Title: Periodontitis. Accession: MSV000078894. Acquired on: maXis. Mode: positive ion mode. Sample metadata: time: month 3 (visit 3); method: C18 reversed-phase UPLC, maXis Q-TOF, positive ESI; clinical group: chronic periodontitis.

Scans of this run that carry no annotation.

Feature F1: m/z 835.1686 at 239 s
main peaks (10-100%): [343.129, 431.036, 449.048, 450.047, 451.045, 452.048]
other peaks (0-10%): [120.080, 159.093, 171.113, 314.142, 421.048, 433.031, 452.055, 687.424, 831.284]

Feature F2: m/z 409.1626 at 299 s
main peaks (10-100%): [409.163]
other peaks (0-10%): [152.952, 187.912, 254.860, 260.915, 289.099, 310.903, 316.857, 323.237, 329.873, 341.232, 342.236, 349.859, 354.187, 359.246, 370.884, 386.835, 388.892]

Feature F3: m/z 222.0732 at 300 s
main peaks (10-100%): [149.025, 177.057, 178.058, 180.949]
other peaks (0-10%): [121.032, 134.939, 150.029, 152.956, 156.974, 159.987, 162.937, 171.120, 189.131, 195.004, 198.956, 209.961, 210.954, 216.965]

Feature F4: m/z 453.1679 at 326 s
main peaks (10-100%): [453.167]
other peaks (0-10%): [296.872, 303.059, 311.251, 320.876, 330.382, 341.225, 358.831, 376.827, 388.890, 396.849, 414.849, 434.857, 439.286, 449.657, 451.250]

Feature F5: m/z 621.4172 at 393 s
main peaks (10-100%): [621.419]
other peaks (0-10%): [262.124, 267.102, 464.867, 545.442, 546.753]

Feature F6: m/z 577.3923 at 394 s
main peaks (10-100%): [577.391]
other peaks (0-10%): [413.974, 424.817, 444.965, 478.767, 480.486, 495.808, 525.773, 530.811, 532.951, 545.261]

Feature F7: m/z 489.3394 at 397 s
main peaks (10-100%): [314.862, 374.811, 393.821, 401.156, 402.163, 410.838, 428.854, 446.863, 447.862, 464.874, 489.339]
other peaks (0-10%): [302.848, 350.286, 366.150, 391.322, 414.900, 420.179, 442.194]

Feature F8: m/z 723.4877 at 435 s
main peaks (10-100%): [723.483]
other peaks (0-10%): [476.827, 638.719]

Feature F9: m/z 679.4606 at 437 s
main peaks (10-100%): [679.459]
other peaks (0-10%): [478.065]

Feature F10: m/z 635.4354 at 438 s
main peaks (10-100%): [635.433]
other peaks (0-10%): [318.809, 372.166, 426.871, 428.857, 490.801, 513.893, 533.562, 581.757]

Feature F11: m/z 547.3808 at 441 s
main peaks (10-100%): [109.908, 547.383]
other peaks (0-10%): [299.208, 402.181]

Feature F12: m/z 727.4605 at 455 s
main peaks (10-100%): [727.458]
other peaks (0-10%): [269.934, 427.231, 552.174, 554.115]

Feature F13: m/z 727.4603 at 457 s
main peaks (10-100%): [727.457]
other peaks (0-10%): [287.138, 331.174, 583.245, 593.728, 632.766, 686.708, 692.669]

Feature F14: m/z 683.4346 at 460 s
main peaks (10-100%): [683.431]
other peaks (0-10%): [391.206, 435.206, 484.755, 597.324, 631.701]

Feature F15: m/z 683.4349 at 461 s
main peaks (10-100%): [683.435]
other peaks (0-10%): [127.036, 171.060, 186.085, 199.093, 228.146, 288.137, 303.131, 547.777, 592.925, 597.326, 598.337, 626.543, 626.631, 650.265]

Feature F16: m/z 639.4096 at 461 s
main peaks (10-100%): [639.409]
other peaks (0-10%): [143.067, 199.095, 243.114, 244.127, 347.171, 352.878, 375.219, 400.817, 419.223, 428.885, 513.272, 553.303, 554.308, 554.378, 579.314, 619.471, 620.050]

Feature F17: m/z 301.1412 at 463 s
main peaks (10-100%): [301.140]
other peaks (0-10%): [196.976, 212.937, 237.216, 245.861, 248.935, 252.915, 255.982, 266.885, 266.932, 282.105, 289.261, 298.924]

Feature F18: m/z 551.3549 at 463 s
main peaks (10-100%): [551.354]
other peaks (0-10%): [155.073, 156.076, 214.122, 215.091, 287.137, 444.818, 449.840, 465.236, 480.272, 486.283, 507.489, 526.993, 548.356, 549.267]

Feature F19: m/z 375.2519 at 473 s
main peaks (10-100%): [354.892, 375.250]
other peaks (0-10%): [272.887, 296.925, 308.957, 313.207, 318.880, 336.877, 337.874, 343.037, 366.154]

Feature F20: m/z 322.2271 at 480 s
main peaks (10-100%): [112.035, 150.985, 190.945, 212.919, 247.880, 286.167, 289.915, 290.905, 295.074, 299.913, 310.226, 317.891, 322.228]
other peaks (0-10%): [279.241, 303.195]

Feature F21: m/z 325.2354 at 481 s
main peaks (10-100%): [323.257, 325.235]
other peaks (0-10%): [116.052, 186.220, 223.054, 258.903, 263.875, 263.914, 278.904, 285.278, 286.880, 290.899, 291.905, 302.919, 312.872]

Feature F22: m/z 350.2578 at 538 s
main peaks (10-100%): [231.144, 313.203, 350.255]
other peaks (0-10%): [112.033, 113.023, 121.032, 130.998, 149.010, 221.933, 223.053, 282.890, 295.192, 300.916, 310.170, 327.767, 331.211, 331.242, 332.213]

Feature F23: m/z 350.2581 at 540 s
main peaks (10-100%): [112.028, 121.037, 131.002, 149.013, 223.050, 231.146, 295.193, 313.208, 331.214, 350.257]
other peaks (0-10%): [103.022, 112.049, 113.034, 180.975, 232.142, 264.877, 284.873, 320.889]

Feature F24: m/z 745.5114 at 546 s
main peaks (10-100%): [295.194, 296.194, 297.190, 313.205, 314.212, 331.214, 332.220, 369.229, 387.243, 415.234, 416.240, 433.242, 699.513, 700.510, 745.520]
other peaks (0-10%): [294.875, 413.270, 417.247]

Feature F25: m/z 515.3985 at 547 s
main peaks (10-100%): [112.029, 223.048, 231.143, 313.207, 331.215, 350.258, 350.760, 351.261, 387.243, 515.395]
other peaks (0-10%): [131.002, 295.194, 314.211, 351.759, 359.263, 405.257]

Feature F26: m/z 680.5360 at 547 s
main peaks (10-100%): [350.259, 350.760, 353.268, 354.270, 515.398, 515.899]
other peaks (0-10%): [231.144, 516.400]

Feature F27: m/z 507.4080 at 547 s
main peaks (10-100%): [95.085, 313.203, 331.219, 342.268, 342.771, 343.271, 343.774, 353.261, 371.268, 389.281, 507.406]
other peaks (0-10%): [104.034, 133.033, 175.039, 207.077, 224.154, 314.260, 391.267]

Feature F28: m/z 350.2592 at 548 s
main peaks (10-100%): [313.204, 331.216, 350.259]
other peaks (0-10%): [112.029, 131.001, 137.135, 149.012, 167.026, 223.049, 224.047, 231.145, 240.152, 295.196, 296.191, 313.270, 314.207, 314.266, 332.218]

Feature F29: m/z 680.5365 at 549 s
main peaks (10-100%): [350.260, 350.761, 353.268, 354.270, 515.398]
other peaks (0-10%): [231.143, 515.899, 516.399]

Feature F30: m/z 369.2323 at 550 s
main peaks (10-100%): [112.028, 223.049, 295.196, 331.214, 350.258, 350.761, 351.262]
other peaks (0-10%): [131.004, 149.013, 231.139, 313.205, 351.768, 359.263]

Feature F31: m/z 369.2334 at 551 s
main peaks (10-100%): [112.030, 131.002, 223.049, 231.145, 295.197, 313.205, 331.214, 350.259, 350.760, 351.261]
other peaks (0-10%): [137.133, 149.012, 240.150, 296.200, 332.217, 350.661, 359.276, 359.762]

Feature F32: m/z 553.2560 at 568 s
main peaks (10-100%): [419.179, 553.254]
other peaks (0-10%): [220.936, 420.185, 469.321]

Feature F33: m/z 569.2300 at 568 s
main peaks (10-100%): [569.230]
other peaks (0-10%): [461.799, 525.963]

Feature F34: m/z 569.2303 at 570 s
main peaks (10-100%): [569.231]
other peaks (0-10%): [359.114, 426.833, 464.145, 494.806]

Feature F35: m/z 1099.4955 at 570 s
main peaks (10-100%): [569.229, 570.233, 571.227]
other peaks (0-10%): [572.232]

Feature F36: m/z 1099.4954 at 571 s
main peaks (10-100%): [569.230, 570.234, 571.231]
other peaks (0-10%): [572.235]

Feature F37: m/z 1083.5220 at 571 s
main peaks (10-100%): [553.256, 554.259, 555.265]

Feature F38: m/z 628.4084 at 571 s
main peaks (10-100%): [628.411]
other peaks (0-10%): [426.817, 520.786, 625.377, 625.660]

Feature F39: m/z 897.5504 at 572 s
main peaks (10-100%): [553.254, 554.262, 555.245]
other peaks (0-10%): [369.278, 555.276, 804.724, 852.861]

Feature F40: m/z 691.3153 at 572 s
main peaks (10-100%): [691.318]
other peaks (0-10%): [135.001, 184.074, 288.930, 553.246, 554.241, 555.258]

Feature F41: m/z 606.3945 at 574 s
main peaks (10-100%): [606.397]
other peaks (0-10%): [491.831, 519.308, 603.400, 604.345, 604.414]

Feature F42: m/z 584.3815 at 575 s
main peaks (10-100%): [584.386]
other peaks (0-10%): [106.062, 273.026, 353.281, 360.264, 424.824, 466.814]

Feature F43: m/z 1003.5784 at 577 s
main peaks (10-100%): [367.281, 659.287, 660.290, 661.297]
other peaks (0-10%): [226.957, 365.134, 369.294, 662.303, 663.741, 677.297, 1003.572]

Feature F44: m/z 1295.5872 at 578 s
main peaks (10-100%): [659.288, 660.290, 1295.586]
other peaks (0-10%): [661.296, 677.314]

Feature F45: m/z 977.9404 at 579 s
main peaks (10-100%): [659.291, 660.293, 977.940]
other peaks (0-10%): [272.945, 339.241, 340.902, 637.313, 659.794, 660.481, 661.289, 677.282, 678.287, 915.473, 974.431, 974.943, 975.569, 975.946, 976.395]

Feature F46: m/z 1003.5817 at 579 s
main peaks (10-100%): [367.281, 659.287, 660.288, 661.293]
other peaks (0-10%): [362.845, 362.927, 368.284, 582.261, 659.419, 659.477, 659.784, 662.296, 677.278, 678.288, 721.244, 780.615, 864.247, 1003.583]

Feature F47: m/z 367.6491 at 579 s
main peaks (10-100%): [147.120, 300.886, 329.252, 338.213, 364.782, 365.155]

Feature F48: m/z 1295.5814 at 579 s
main peaks (10-100%): [659.290, 660.290, 1295.588]
other peaks (0-10%): [661.295, 662.297, 677.250, 677.310, 977.443]

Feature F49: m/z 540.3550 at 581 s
main peaks (10-100%): [540.358]
other peaks (0-10%): [155.099, 292.890, 425.049, 448.849, 480.474, 496.281, 507.516, 510.003, 516.951, 537.358]

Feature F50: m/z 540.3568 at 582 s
main peaks (10-100%): [540.354]
other peaks (0-10%): [391.369, 469.305, 498.504, 498.987, 512.773, 513.208, 537.320, 538.373]

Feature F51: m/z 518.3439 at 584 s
main peaks (10-100%): [518.338]
other peaks (0-10%): [123.086, 343.357, 422.834, 454.794, 515.392, 516.356, 516.409]

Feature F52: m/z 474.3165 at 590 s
main peaks (10-100%): [471.375, 474.316]
other peaks (0-10%): [172.114, 173.127, 313.211, 331.203, 431.169, 434.055, 435.352, 471.108, 472.320]

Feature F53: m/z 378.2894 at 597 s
main peaks (10-100%): [112.028, 131.002, 223.048, 245.157, 323.223, 341.233, 359.245, 378.288]
other peaks (0-10%): [103.023, 149.014, 188.116, 227.045, 232.929, 290.895, 313.211, 331.206, 342.245, 360.253]

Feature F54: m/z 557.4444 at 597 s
main peaks (10-100%): [112.028, 223.045, 245.157, 378.288, 378.790, 415.265, 557.449]
other peaks (0-10%): [103.020, 121.034, 131.005, 220.945, 246.174, 288.938, 323.226, 359.253, 377.720, 381.319, 554.419]

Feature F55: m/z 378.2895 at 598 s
main peaks (10-100%): [112.028, 131.002, 223.048, 245.160, 323.221, 341.234, 359.247, 378.288]
other peaks (0-10%): [112.072, 121.034, 149.012, 246.167, 295.203, 313.202, 324.225, 342.243, 343.242, 360.251]

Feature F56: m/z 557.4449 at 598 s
main peaks (10-100%): [112.028, 223.046, 245.158, 378.289, 378.790, 379.280, 557.449]
other peaks (0-10%): [114.029, 130.996, 220.930, 254.168, 288.925, 341.224, 360.848, 379.799, 386.725, 554.253, 555.344]

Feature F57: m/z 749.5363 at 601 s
main peaks (10-100%): [184.075, 709.378, 711.372, 749.542]
other peaks (0-10%): [158.968, 301.195, 327.258, 389.202, 390.205, 395.279, 492.361, 710.376, 712.388, 747.643]

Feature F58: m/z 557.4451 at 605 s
main peaks (10-100%): [112.029, 223.049, 245.159, 323.225, 341.231, 359.246, 378.290, 378.790, 379.288, 415.271, 557.443]
other peaks (0-10%): [131.002, 208.143, 324.226, 341.305, 380.292, 388.286, 397.263]

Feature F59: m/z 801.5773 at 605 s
main peaks (10-100%): [323.225, 324.229, 341.239, 342.242, 359.246, 360.243, 381.298, 397.259, 415.273, 443.264, 444.270, 755.569, 756.574, 801.577]
other peaks (0-10%): [377.269, 445.264, 449.284, 461.278]

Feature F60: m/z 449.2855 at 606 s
main peaks (10-100%): [381.296, 382.300, 403.274]
other peaks (0-10%): [325.796, 338.184, 383.307, 389.282, 399.261, 407.243, 410.009]

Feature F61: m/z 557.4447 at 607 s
main peaks (10-100%): [112.028, 223.049, 245.159, 341.239, 359.247, 378.289, 378.793, 379.287, 415.270, 557.440]
other peaks (0-10%): [149.011, 217.148, 323.224, 324.224, 360.252, 379.786, 416.267, 433.283]

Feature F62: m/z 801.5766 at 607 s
main peaks (10-100%): [323.223, 324.234, 341.234, 342.238, 359.246, 381.295, 397.263, 415.272, 443.268, 444.273, 461.280, 681.550, 755.567, 756.569, 757.576, 801.575]
other peaks (0-10%): [360.251, 377.257]

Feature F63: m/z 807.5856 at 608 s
main peaks (10-100%): [381.298, 382.300, 383.305, 449.281, 450.287]
other peaks (0-10%): [212.942, 302.889, 329.232, 363.239, 403.282, 404.287, 443.258, 445.292, 451.284, 761.052, 803.564, 805.531, 805.583]

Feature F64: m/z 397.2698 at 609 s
main peaks (10-100%): [323.223, 341.236, 359.250, 378.288, 378.790, 379.295]
other peaks (0-10%): [112.031, 131.000, 167.020, 223.052, 245.147, 342.244, 377.098, 379.792, 387.276, 395.278]

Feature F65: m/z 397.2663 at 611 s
main peaks (10-100%): [131.002, 223.051, 323.224, 341.239, 359.244, 378.288, 378.792, 379.287]
other peaks (0-10%): [109.916, 130.854, 246.166, 340.232, 341.316, 342.281, 360.247, 376.747, 378.718, 379.794]

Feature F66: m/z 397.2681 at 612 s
main peaks (10-100%): [131.001, 323.222, 342.243, 378.286, 378.788, 379.291, 379.798, 380.282]
other peaks (0-10%): [223.047, 245.163, 324.229, 341.238, 359.245, 360.074, 377.250]

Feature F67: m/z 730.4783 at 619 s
main peaks (10-100%): [146.984, 184.075, 730.476]
other peaks (0-10%): [137.984, 243.137, 338.264, 381.289, 524.486, 545.445, 553.392, 567.769, 669.440, 691.702, 727.417, 727.525, 728.422, 728.487]

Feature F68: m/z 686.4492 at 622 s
main peaks (10-100%): [686.451]
other peaks (0-10%): [120.965, 164.013, 184.071, 227.970, 322.871, 454.784, 521.492, 625.758, 641.444, 683.421, 683.955, 684.487]

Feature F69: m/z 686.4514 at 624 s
main peaks (10-100%): [686.452]
other peaks (0-10%): [184.065, 413.271, 611.784, 651.417, 675.469, 683.388, 683.867, 683.976, 684.419, 684.497]

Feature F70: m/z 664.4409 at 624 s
main peaks (10-100%): [664.439]
other peaks (0-10%): [522.480, 524.497, 599.772, 628.263, 661.491, 661.956, 662.474, 662.543]

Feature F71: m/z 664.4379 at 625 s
main peaks (10-100%): [664.437]
other peaks (0-10%): [314.279, 350.252, 425.890, 428.261, 523.485, 525.503, 661.505, 662.471]

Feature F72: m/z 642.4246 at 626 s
main peaks (10-100%): [226.944, 639.402, 642.424]
other peaks (0-10%): [344.860, 442.835, 460.839, 640.386]

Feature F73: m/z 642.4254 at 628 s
main peaks (10-100%): [642.421]
other peaks (0-10%): [226.956, 335.669, 390.843, 392.859, 430.841, 594.801, 596.834, 614.814, 639.957, 640.441]

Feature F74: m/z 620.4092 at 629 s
main peaks (10-100%): [620.408]
other peaks (0-10%): [226.954, 265.164, 412.053, 577.378, 578.079, 617.371, 617.460, 618.479]
